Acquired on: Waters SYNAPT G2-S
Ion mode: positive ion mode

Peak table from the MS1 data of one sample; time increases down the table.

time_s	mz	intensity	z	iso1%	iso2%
409	172.130	2.5e2	-	-	-
409	137.035	2.2e2	-	-	-
409	159.112	1.6e2	-	-	-
411	156.074	3.2e2	-	-	-
411	76.998	1.6e2	-	-	-
412	130.960	4.6e2	-	-	-
412	171.095	3.5e2	-	-	-
412	98.965	2.4e2	-	-	-
412	173.044	2.0e2	-	-	-
412	201.884	1.9e2	-	-	-
413	173.074	6.2e2	-	-	-
413	219.049	3.4e2	-	-	-
413	140.989	3.0e2	-	-	-
413	140.998	2.7e2	-	-	-
413	117.929	1.4e2	-	-	-
414	246.861	3.4e2	-	-	-
414	116.022	2.4e2	-	-	-
415	158.091	4.7e2	-	-	-
415	195.907	4.0e2	-	-	-
415	209.923	2.6e2	-	-	-
415	138.983	2.1e2	-	-	-
415	222.956	1.9e2	-	-	-
415	222.122	1.5e2	-	-	-
415	243.119	1.1e2	-	-	-
418	207.981	2.7e2	-	-	-
418	131.945	2.4e2	-	-	-
418	154.981	2.4e2	-	-	-
418	229.103	1.9e2	-	-	-
418	90.969	1.7e2	-	-	-
418	227.124	1.5e2	-	-	-
419	245.134	5.5e2	-	-	-
419	197.125	2.7e2	-	-	-
419	143.953	2.0e2	-	-	-
419	199.149	1.9e2	-	-	-
419	122.053	1.9e2	-	-	-
420	156.037	6.7e2	-	-	-
420	130.002	3.9e2	-	-	-
420	114.961	3.5e2	-	-	-
420	139.957	3.3e2	-	-	-
420	148.034	2.2e2	-	-	-
420	231.098	2.0e2	-	-	-
420	282.905	1.5e2	-	-	-
421	334.224	6.2e2	-	-	-
421	167.912	3.4e2	-	-	-
421	179.101	2.4e2	-	-	-
421	195.116	1.7e2	-	-	-
421	122.959	1.3e2	-	-	-
423	168.950	2.3e2	-	-	-
423	133.922	2.1e2	-	-	-
424	158.093	4.5e2	-	-	-
424	229.139	3.9e2	-	-	-
424	177.122	2.5e2	-	-	-
424	140.993	2.3e2	-	-	-
424	183.109	2.3e2	-	-	-
424	183.958	2.1e2	-	-	-
424	172.972	1.9e2	-	-	-
425	199.091	5.8e2	-	-	-
425	200.141	5.5e2	-	-	-
425	208.940	2.4e2	-	-	-
425	146.976	2.0e2	-	-	-
426	150.122	2.5e2	-	-	-
426	140.063	2.3e2	-	-	-
426	133.079	2.3e2	-	-	-
426	138.986	1.2e2	-	-	-
427	192.156	6.5e2	-	-	-
427	136.925	2.6e2	-	-	-
430	259.150	5.7e2	-	-	-
430	231.122	3.7e2	-	-	-
430	144.075	3.6e2	-	-	-
430	225.106	1.8e2	-	-	-
430	88.975	1.1e2	-	-	-
431	213.107	6.2e2	-	-	-
431	138.967	3.9e2	-	-	-
431	192.946	3.5e2	-	-	-
431	199.176	3.5e2	-	-	-
431	172.107	3.0e2	-	-	-
431	197.123	1.4e2	-	-	-
431	275.889	1.3e2	-	-	-
432	231.118	3.8e2	-	-	-
432	145.029	3.3e2	-	-	-
432	214.138	2.1e2	-	-	-
433	520.339	3.3e2	-	-	-
433	115.958	3.2e2	-	-	-
433	140.958	2.8e2	-	-	-
433	143.953	2.2e2	-	-	-
433	101.958	2.2e2	-	-	-
433	371.235	1.7e2	-	-	-
433	175.109	1.2e2	-	-	-
435	569.332	6.8e2	-	-	-
435	161.006	4.2e2	-	-	-
435	92.960	2.9e2	-	-	-
435	318.227	2.8e2	-	-	-
435	273.132	2.4e2	-	-	-
435	179.985	2.0e2	-	-	-
435	125.958	1.9e2	-	-	-
435	143.034	1.3e2	-	-	-
436	547.349	5.9e2	-	-	-
436	138.983	4.4e2	-	-	-
436	118.080	2.9e2	-	-	-
436	114.964	2.7e2	-	-	-
436	174.144	2.7e2	-	-	-
436	236.936	2.1e2	-	-	-
436	141.929	1.8e2	-	-	-
436	112.960	1.5e2	-	-	-
437	199.144	2.6e2	-	-	-
437	279.864	1.8e2	-	-	-
437	157.998	4.4e2	-	-	-
437	301.075	3.0e2	-	-	-
437	476.317	1.8e2	-	-	-
438	259.178	5.6e2	-	-	-
438	313.907	2.5e2	-	-	-
438	138.958	2.4e2	-	-	-
438	252.021	1.7e2	-	-	-
438	280.872	1.3e2	-	-	-
440	268.909	1.6e2	-	-	-
442	613.360	6.3e2	-	-	-
442	125.980	6.2e2	-	-	-
442	219.051	4.0e2	-	-	-
442	142.961	3.2e2	-	-	-
442	271.149	2.3e2	-	-	-
442	172.129	2.2e2	-	-	-
442	277.096	2.1e2	-	-	-
443	413.273	5.0e2	-	-	-
443	289.163	4.5e2	-	-	-
443	124.080	2.4e2	-	-	-
443	99.506	2.0e2	-	-	-
443	90.969	1.3e2	-	-	-
444	229.013	4.6e2	-	-	-
444	213.041	3.1e2	-	-	-
444	194.113	6.8e2	-	-	-
444	158.090	2.6e2	-	-	-
445	195.909	6.0e2	-	-	-
445	239.087	5.5e2	-	-	-
445	199.178	3.1e2	-	-	-
445	144.977	3.1e2	-	-	-
445	181.930	3.1e2	-	-	-
445	197.126	2.3e2	-	-	-
445	127.950	2.3e2	-	-	-
446	191.937	4.7e2	-	-	-
447	127.973	3.6e2	-	-	-
449	117.085	5.8e2	-	-	-
457	116.969	5.3e2	-	-	-
457	89.933	4.8e2	-	-	-
459	289.161	4.2e2	-	-	-
461	257.192	5.7e2	-	-	-
461	179.059	4.2e2	-	-	-
461	142.961	3.1e2	-	-	-
461	172.128	2.9e2	-	-	-
461	140.955	2.3e2	-	-	-
461	92.959	2.3e2	-	-	-
463	227.125	6.7e2	-	-	-
463	171.095	2.8e2	-	-	-
464	245.112	5.2e2	-	-	-
464	140.989	4.2e2	-	-	-
464	127.070	2.7e2	-	-	-
468	213.105	5.3e2	-	-	-
468	190.929	5.1e2	-	-	-
468	213.163	4.4e2	-	-	-
468	124.082	3.5e2	-	-	-
468	158.091	2.1e2	-	-	-
470	243.117	6.2e2	-	-	-
470	366.141	3.8e2	-	-	-
470	183.109	2.3e2	-	-	-
472	170.092	3.2e2	-	-	-
472	197.112	3.1e2	-	-	-
472	181.928	3.0e2	-	-	-
472	118.079	2.2e2	-	-	-
474	166.954	2.8e2	-	-	-
474	165.086	1.6e2	-	-	-
476	230.888	6.5e2	-	-	-
476	112.950	4.5e2	-	-	-
476	237.167	3.2e2	-	-	-
476	161.007	2.7e2	-	-	-
476	339.144	2.3e2	-	-	-
476	133.059	2.2e2	-	-	-
478	172.972	2.9e2	-	-	-
478	277.141	2.4e2	-	-	-
478	131.924	2.1e2	-	-	-
481	299.146	3.7e2	-	-	-
481	135.986	3.5e2	-	-	-
481	157.998	2.6e2	-	-	-
482	141.977	6.2e2	-	-	-
482	271.113	5.3e2	-	-	-
484	156.037	4.8e2	-	-	-
484	233.078	2.8e2	-	-	-
484	91.047	2.5e2	-	-	-
484	149.090	2.0e2	-	-	-
484	187.122	1.9e2	-	-	-
486	104.064	6.5e2	-	-	-
486	192.945	5.7e2	-	-	-
486	126.965	4.2e2	-	-	-
486	146.975	2.9e2	-	-	-
488	273.110	5.4e2	-	-	-
488	157.078	5.1e2	-	-	-
488	219.052	3.7e2	-	-	-
488	171.116	3.1e2	-	-	-
488	258.150	2.7e2	-	-	-
488	112.960	2.4e2	-	-	-
488	127.026	2.4e2	-	-	-
489	118.080	3.9e2	-	-	-
